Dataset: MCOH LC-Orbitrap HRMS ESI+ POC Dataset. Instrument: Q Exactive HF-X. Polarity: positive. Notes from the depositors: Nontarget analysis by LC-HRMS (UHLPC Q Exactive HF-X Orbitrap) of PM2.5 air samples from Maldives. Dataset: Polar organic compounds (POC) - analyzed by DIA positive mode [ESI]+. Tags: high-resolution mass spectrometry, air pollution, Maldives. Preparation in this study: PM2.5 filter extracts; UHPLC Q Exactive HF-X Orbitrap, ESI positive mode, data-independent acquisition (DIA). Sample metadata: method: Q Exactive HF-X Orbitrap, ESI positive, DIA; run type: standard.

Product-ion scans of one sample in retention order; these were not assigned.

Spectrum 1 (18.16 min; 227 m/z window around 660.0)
above 30% of base peak: 100.1156,182.1543,210.1492
10-30%: 563.5042,55.0546,83.0932,95.0900,57.0702,81.0774,69.0701

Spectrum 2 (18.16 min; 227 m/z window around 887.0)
above 30% of base peak: 128.9538,95.0901,237.0798,81.0774,109.1015,83.0932,184.0738,97.1047,167.9801,71.0857

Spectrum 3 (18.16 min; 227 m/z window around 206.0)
above 30% of base peak: 100.1156,78.9992
10-30%: 98.9877,55.0546,62.9820,107.0505,95.0536,83.0932
below 10%: 91.0595,79.0591

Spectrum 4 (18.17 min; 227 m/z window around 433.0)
above 30% of base peak: 55.0546,100.1156,98.9877
10-30%: 83.0931,81.0773,95.0900,57.0702,67.0544,69.0701,91.0596

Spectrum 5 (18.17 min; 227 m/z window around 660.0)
above 30% of base peak: 100.1156,182.1543,563.5042,210.1492
10-30%: 55.0546,83.0932,95.0900,57.0702,81.0774,209.1652

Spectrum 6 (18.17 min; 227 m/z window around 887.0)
above 30% of base peak: 237.0799,128.9538,95.0901,81.0775,109.1015,83.0933,249.1579,184.0739,97.1048,107.0870

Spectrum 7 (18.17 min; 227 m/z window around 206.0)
above 30% of base peak: 100.1156
10-30%: 78.9992,98.9877,55.0546,62.9820,107.0505,95.0536
below 10%: 83.0931,91.0595,59.0495

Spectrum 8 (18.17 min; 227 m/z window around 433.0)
above 30% of base peak: 55.0546,100.1156,98.9877,81.0774,83.0931
10-30%: 57.0702,95.0900,67.0544,210.1491,69.0701

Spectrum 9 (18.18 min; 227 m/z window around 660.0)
above 30% of base peak: 100.1156,182.1542,563.5040,210.1491
10-30%: 55.0546,83.0932,81.0774,95.0900,57.0702,209.1651

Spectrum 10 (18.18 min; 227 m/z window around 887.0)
above 30% of base peak: 95.0901,128.9538,237.0799,81.0774,109.1015,83.0932,184.0739,97.1047,123.1171,71.0857

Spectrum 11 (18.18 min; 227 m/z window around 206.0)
above 30% of base peak: 100.1156
10-30%: 78.9993,98.9877,55.0546,62.9820,107.0505,95.0536
below 10%: 83.0932,91.0596,65.0388

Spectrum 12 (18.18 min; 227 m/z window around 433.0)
above 30% of base peak: 55.0546,100.1156,98.9877,83.0932,81.0774
10-30%: 57.0702,67.0545,95.0900,91.0596,107.0505
